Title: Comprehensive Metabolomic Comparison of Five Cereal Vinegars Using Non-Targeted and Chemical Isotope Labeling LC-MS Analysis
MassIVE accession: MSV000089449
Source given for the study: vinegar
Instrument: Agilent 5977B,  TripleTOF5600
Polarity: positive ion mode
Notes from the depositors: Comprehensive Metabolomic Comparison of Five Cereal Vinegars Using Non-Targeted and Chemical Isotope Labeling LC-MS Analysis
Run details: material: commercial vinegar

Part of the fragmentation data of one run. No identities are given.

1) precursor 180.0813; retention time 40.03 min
124.0757		18
127.0487		18
138.0535		5
150.0449		14
151.0527		38
152.0640		97
152.1342		10
180.0820		100

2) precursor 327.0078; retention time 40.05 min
77.0505		6
80.9778		11
98.9835		100
151.0588		12
152.0612		43
153.0624		13
154.8288		51
168.0508		31
174.9958		13
215.0215		34
228.0984		5
233.0242		7
233.0375		22
244.8396		32
251.0524		11

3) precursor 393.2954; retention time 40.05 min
149.0212		3
322.2380		6
393.2963		100

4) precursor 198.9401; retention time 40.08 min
55.9614		5
56.9715		7
57.9359		8
71.9583		15
80.9493		10
84.9602		100
98.9670		9
111.9765		5
114.9189		7
127.0502		5
142.9539		23
160.9872		11

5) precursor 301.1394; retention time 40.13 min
84.9620		56
88.9583		12
127.0076		100
140.9212		24
144.9069		34
144.9226		20
214.9149		48
218.8158		12
218.9160		42
301.1403		32

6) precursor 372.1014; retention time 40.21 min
73.0482		19
74.0501		13
129.0573		4
133.0142		17
156.8829		5
179.9588		6
192.0049		8
207.0396		6
208.0346		13
212.8273		4
223.9382		4
230.8652		4
248.9815		5
248.9901		12
249.9891		17
250.9659		19
251.9638		22
251.9773		12
256.8026		5
266.0185		14
266.9996		40
267.9954		100
269.9794		8
282.0484		40
355.0966		7
356.0613		17
356.0776		29

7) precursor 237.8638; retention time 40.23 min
56.9715		22
84.9614		100
98.9872		10
127.8876		44
128.8959		11
133.9058		11
144.8900		17
150.0553		6
150.9191		18
201.8788		7
201.8924		28

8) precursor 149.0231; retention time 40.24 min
55.9365		23
57.9352		13
62.9338		13
65.0420		77
70.9387		7
71.9309		36
72.9393		100
80.0259		9
89.9036		13
89.9396		17
90.9048		53
93.0306		26
93.0388		17
98.9660		4
107.9041		24
112.9509		9
115.0029		18
121.0301		48
149.0262		64

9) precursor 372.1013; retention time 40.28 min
73.0471		28
74.0465		7
74.0532		5
147.0700		11
150.0466		4
178.9635		9
207.0330		8
222.9250		5
223.9424		5
248.9909		7
249.9800		9
249.9939		10
250.9607		12
251.9674		74
265.0261		8
266.0243		17
267.0019		51
267.9997		100
268.0240		9
282.0394		8
282.0598		16
355.1204		7
356.0675		35
356.0814		10

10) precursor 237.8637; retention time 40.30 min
51.9437		14
72.9443		13
81.0687		9
84.9615		48
87.0442		9
97.9710		5
100.9307		15
127.8837		100
133.9016		17
147.8625		6

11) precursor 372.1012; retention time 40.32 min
73.0489		58
74.0501		24
127.8819		7
129.0560		21
133.0155		16
147.0750		8
149.0429		8
193.9759		4
206.9938		7
222.9436		10
223.9359		16
249.9875		26
250.9616		38
250.9745		7
251.9582		43
251.9686		37
265.0235		5
266.0210		16
266.9997		57
267.9988		100
282.0411		22
286.0158		5
355.0634		9
355.1174		9
356.0701		88

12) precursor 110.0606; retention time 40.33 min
55.0593		6
55.9374		58
65.0407		32
66.0416		24
67.0440		10
67.9366		8
68.9952		22
69.9402		4
72.9389		11
80.0542		16
81.9383		100
93.0585		27
110.0615		12

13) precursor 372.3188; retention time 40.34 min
73.0506		33
74.0487		10
111.0436		5
129.0544		7
179.9628		8
222.9276		5
223.9360		12
242.1820		7
248.9781		8
249.9884		9
250.9701		25
251.9701		63
256.8014		8
265.0179		17
266.0171		16
266.0324		9
266.9931		43
268.0002		100
269.9824		11
281.0461		8
282.0410		33
286.0055		18
355.0685		4
355.1043		7
356.0652		75

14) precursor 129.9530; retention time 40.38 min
50.0181		12
51.0246		15
53.9430		5
55.9347		35
56.0516		36
56.9367		13
60.9877		52
69.0679		8
71.9288		34
72.9362		24
75.9468		4
77.0408		100
84.0390		34
84.0772		6
88.9060		16
88.9766		18
102.0483		9
103.0528		61
128.0449		7

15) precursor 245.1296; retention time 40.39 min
55.9396		17
56.9434		10
69.0726		4
70.0687		40
72.9398		6
84.9606		13
84.9673		8
115.0368		22
120.0810		25
154.0797		40
245.1296		100

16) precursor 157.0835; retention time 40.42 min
53.9421		52
54.9511		15
55.9447		5
67.9387		9
69.9383		20
70.9448		100
72.9399		6
74.9318		75
83.9335		34
84.9610		25
87.9440		19
97.9683		7
98.9472		7
114.9304		5
115.9463		5
126.9568		17

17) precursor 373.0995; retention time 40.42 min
73.0483		27
74.0472		4
75.0441		7
147.0597		5
180.9638		5
248.9858		5
250.9627		10
250.9842		10
251.9597		6
252.9624		20
267.0007		16
268.0013		5
269.0003		100
283.0412		14
357.0467		6
357.0724		28

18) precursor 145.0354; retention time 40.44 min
53.0408		10
55.0196		17
55.9386		12
56.9426		6
57.9377		6
60.9887		21
62.9313		43
62.9380		11
62.9836		100
68.9453		4
70.0695		7
71.0520		7
71.9275		4
72.9380		9
84.9366		7
84.9587		61
90.9879		5
91.0545		8
92.9007		8
99.0429		9
99.0496		8
103.9532		16
104.0094		46
126.9508		9

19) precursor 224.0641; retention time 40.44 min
55.9372		4
67.9362		11
73.0525		4
84.9594		4
96.9347		6
96.9395		14
114.9991		11
116.0070		5
119.9980		7
133.0057		5
134.0122		4
137.9640		29
138.9121		4
141.9288		7
160.9533		6
161.9517		11
163.9734		8
165.9848		14
190.0204		7
191.0047		16
192.0002		100
208.0332		88

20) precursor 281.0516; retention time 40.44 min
56.9662		7
70.9625		15
84.9612		86
113.8669		15
123.0301		5
127.8835		36
128.8629		5
149.0261		17
150.0301		100
151.0299		67
172.8664		18
201.8869		71
205.0209		6
248.9773		32
248.9911		29
265.0295		22
281.0490		95

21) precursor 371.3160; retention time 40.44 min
73.0485		27
149.0464		5
178.9631		5
207.0341		6
222.9284		4
248.9921		23
250.9665		49
265.0186		6
265.0317		8
266.9969		100
281.0502		19
355.0673		38

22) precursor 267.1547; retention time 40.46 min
55.9419		6
56.9694		19
72.9425		7
84.9592		16
98.0612		17
105.0362		38
128.8686		19
132.9041		14
143.8564		10
149.0632		49
152.9623		26
156.8886		100
178.9703		11
184.8788		17
184.8926		55
190.9443		6
207.8273		6
250.9590		26

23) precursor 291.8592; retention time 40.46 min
55.9335		6
56.9449		6
57.0756		14
72.9401		23
84.9600		18
128.8782		18
131.8576		9
141.8601		5
156.8899		10
170.8662		63
172.8634		100
184.8621		25
189.8713		16
191.8669		22
219.9781		23
268.8490		13

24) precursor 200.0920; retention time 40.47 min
53.0456		5
53.9465		8
55.9370		86
56.9461		21
57.0751		7
71.0489		6
71.9314		26
72.9392		100
76.9310		8
84.0497		14
84.0781		4
84.0861		8
84.9582		4
89.9412		17
96.9576		26
96.9701		12
113.9612		5
114.9797		10
117.9339		40
126.0937		8
128.9437		17
128.9517		48
136.0726		8
154.0919		15
158.9964		13
182.0800		6
182.1152		10

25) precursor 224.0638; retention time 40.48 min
67.9355		8
83.9311		7
96.9402		16
97.9663		4
100.9287		8
113.9394		7
118.9999		5
124.9600		7
137.9668		14
141.9381		6
160.9444		5
161.9495		11
163.9710		9
165.9845		8
180.0021		6
189.9890		7
191.0033		9
192.0014		75
207.0335		9
208.0358		100
210.0119		4

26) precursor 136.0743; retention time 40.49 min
51.0250		17
55.9369		89
56.9466		5
65.0408		59
68.9817		10
71.9250		10
71.9324		41
72.9385		81
77.0375		5
77.0436		11
79.0528		16
80.0516		22
92.0559		23
93.0579		53
94.8968		36
106.0718		6
107.0793		13
109.0119		51
118.0720		7
119.0380		100
120.0763		27
121.0875		34

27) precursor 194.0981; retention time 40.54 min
51.0291		8
58.0681		11
72.9386		7
77.0393		30
79.0535		7
107.0492		75
134.8914		12
135.0437		100
152.0631		5
162.8998		4

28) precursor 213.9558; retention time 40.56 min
55.9363		48
56.9466		28
72.0780		13
72.9389		51
84.0475		10
84.9585		100
89.9363		5
90.9034		60
93.0580		10
95.0817		5
96.9492		21
100.9287		48
113.9603		18
131.9312		84
132.9122		49
149.9057		45
172.8627		28
197.0929		23
198.0908		22
212.1097		31

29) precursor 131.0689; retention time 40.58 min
55.9372		24
71.9295		25
72.9385		100
89.9376		11
90.9040		7

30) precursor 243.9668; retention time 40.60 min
55.9373		100
56.9439		49
70.9616		22
71.9326		26
72.9335		11
72.9456		11
84.9619		28
100.9348		7
101.9428		13
112.9665		28
114.9682		9
126.9447		27
133.9106		25
141.9652		21
156.0143		22
156.8899		11
157.0128		5
167.9477		11
170.0968		8
185.1056		23
197.8718		18
197.8803		49
198.0878		24
202.9760		12
214.0369		38
215.8934		19
226.1096		26

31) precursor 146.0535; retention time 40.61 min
55.9375		69
56.9440		34
56.9671		6
57.9374		11
59.9332		19
60.9410		7
60.9888		5
62.9844		15
71.9296		21
72.9392		100
84.9594		7
86.0607		4
87.9188		7
100.0712		4
100.9285		8
104.0072		7

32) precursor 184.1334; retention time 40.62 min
54.9502		15
55.9383		38
55.9590		15
56.9444		66
56.9688		12
57.9460		35
67.9381		33
68.9366		32
70.0681		11
70.9589		11
71.9308		14
71.9543		36
72.9414		15
73.9374		12
84.9604		100
95.9759		23
97.9711		37
98.9359		11
98.9743		21
101.9512		90
106.0362		12
116.0577		13
128.0686		15
138.0954		12
138.1298		13
142.9763		24
148.0745		25
149.0619		11

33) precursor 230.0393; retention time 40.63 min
55.0545		27
55.9371		49
56.9456		28
70.9573		5
72.9367		48
86.0628		17
98.0605		18
100.9311		18
130.8943		34
142.0845		29
143.0071		44
144.0841		22
155.8601		22
155.9777		22
160.9076		8
162.9062		23
171.0049		100
184.0820		24

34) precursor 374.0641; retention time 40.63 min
67.0544		6
73.0484		29
84.9666		5
87.0465		7
98.9799		5
115.0484		8
149.0464		9
156.8925		7
190.8495		5
225.9276		8
242.8818		9
250.9637		6
253.9638		35
267.9949		12
268.0049		47
268.9988		30
269.9991		82
284.0310		23
314.8875		13
358.0645		100

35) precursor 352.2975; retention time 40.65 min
55.9372		5
74.0659		6
74.1005		11
82.9891		17
144.8652		15
149.0213		39
212.0761		28
218.8206		59
282.1550		100
293.1118		22
293.9363		44

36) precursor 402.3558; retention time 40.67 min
72.0833		14
111.0430		4
127.1155		36
129.0577		19
140.9154		15
143.8568		15
156.8949		26
171.8696		11
172.8595		100
173.8689		6
184.8497		23
209.0914		12
214.9187		74
215.8945		25
216.8910		25
284.8642		14
294.9889		58
319.7749		30
341.0721		16
344.1388		16
360.8583		24

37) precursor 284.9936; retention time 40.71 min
55.9370		71
56.9444		18
72.9396		44
90.9018		13
98.9762		23
100.9319		34
112.9653		13
126.9465		33
133.0708		12
133.9056		15
141.9649		58
144.9577		19
156.9569		13
167.9502		44
168.9589		16
169.8845		14
169.9648		19
172.9586		21
197.7971		15
197.8890		15
197.9625		28
200.9472		55
202.8015		15
204.9510		15
207.8317		70
209.0276		40
213.9483		50
243.9681		100

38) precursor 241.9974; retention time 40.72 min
55.9376		32
56.9448		45
72.9369		27
72.9590		5
84.9602		8
88.9520		5
90.9039		5
97.9689		74
98.9769		5
100.9302		18
100.9684		10
101.9506		6
113.9650		19
122.9514		8
128.9448		7
132.9000		9
140.9605		6
141.9580		100
144.9574		10
150.9251		10
155.0035		26
156.8764		17
158.9720		6
172.8623		44
178.0933		5
200.8630		9
223.8756		11
224.0931		8

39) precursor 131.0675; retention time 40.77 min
55.9364		21
71.9310		46
72.9388		100
89.9403		21
90.9040		7

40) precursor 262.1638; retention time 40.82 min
55.9371		54
56.9444		21
56.9682		28
70.9580		33
71.9516		19
72.9390		37
84.9615		100
114.9470		28
117.9328		25
126.9456		24
128.8880		25
130.9734		17
140.9631		20
146.0594		18
156.9599		33
159.9421		17
170.0936		34
170.8756		17
172.8555		20
174.0011		25
182.9958		20
188.0878		23
202.8872		47
202.9589		22
220.9313		20
243.9696		24
246.1141		40
247.1176		21

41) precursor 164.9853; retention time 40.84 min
51.9412		8
55.9353		24
56.9437		25
56.9712		18
62.9826		9
63.9438		9
65.0409		48
71.9560		24
72.9377		12
73.0456		9
77.0425		38
78.0447		9
79.0547		13
82.9412		100
84.9587		10
90.8984		10
91.0557		15
92.0566		10
94.0352		14
102.9447		14
106.0681		15
109.1040		7
119.0547		16
120.0747		16
121.0804		8
132.0666		8
135.0894		17
150.0266		17

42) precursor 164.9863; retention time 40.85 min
51.0279		5
55.9390		31
56.9434		5
61.0329		10
65.0417		59
66.0458		49
67.0590		11
71.9551		23
82.9368		100
90.9052		19
164.9872		34

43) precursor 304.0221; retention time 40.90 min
55.9379		6
72.9382		12
111.1177		6
126.9486		5
127.8654		4
128.8731		36
143.8600		39
144.8675		17
162.8344		5
167.9537		5
172.8620		100
190.8765		19
218.8742		8
262.8532		9

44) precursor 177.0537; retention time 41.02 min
55.9372		60
56.9445		8
56.9680		7
71.9303		26
72.9384		100
84.9606		10
89.9405		12
90.9036		11
96.9631		5
116.9288		6
117.9346		21
128.9513		20
131.0034		6

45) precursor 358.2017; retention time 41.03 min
56.9652		4
65.0449		6
84.9610		8
87.0463		6
91.0531		9
115.0408		9
136.9341		6
140.9153		5
140.9824		5
143.8590		10
149.0232		5
152.0529		23
164.9807		5
165.0632		16
196.9533		6
213.0187		6
227.0799		4
228.0955		8
231.8622		4
254.8319		7
282.9501		9
341.0958		100

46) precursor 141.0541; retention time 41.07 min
51.9440		26
55.0578		9
55.9352		31
55.9460		8
56.9447		34
56.9707		22
58.9583		12
59.9321		5
64.9448		5
65.0404		10
67.9359		92
69.0392		5
71.9480		23
72.9394		100
81.9450		17
83.9303		16
113.9566		6
128.9440		14

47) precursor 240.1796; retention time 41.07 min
54.9511		14
55.0217		10
55.9366		12
56.9431		5
56.9477		10
56.9695		14
57.0367		14
70.9604		28
71.9309		6
71.9540		16
72.9417		26
73.0304		26
82.9598		24
84.9624		49
97.0308		7
124.9679		32
124.9774		41
128.9600		10
134.8957		11
138.9539		5
142.9816		9
152.8995		11
152.9640		100
152.9807		18
170.8712		6
170.9699		30
170.9893		18
180.9564		31

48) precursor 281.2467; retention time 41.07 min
51.9469		13
55.9399		17
57.0725		16
72.9395		15
73.0511		8
77.0434		12
84.9646		59
86.9515		12
118.9201		5
122.0258		15
130.9017		10
136.9887		10
149.0233		97
149.9101		16
150.0269		98
151.0302		70
152.9623		22
167.9744		17
172.8592		64
176.9963		6
179.0015		6
180.9592		6
193.8552		31
201.8869		100
203.0083		25
203.0626		25
239.9934		62
248.9849		42

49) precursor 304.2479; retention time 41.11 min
55.9372		5
69.0714		7
72.9388		16
84.9633		4
111.1164		9
113.0607		5
127.8646		5
128.8714		23
143.8591		35
144.8661		7
172.8623		100
174.8772		6
184.8616		6
190.8713		14
200.9512		5
243.9664		6
244.8731		6
262.8527		13
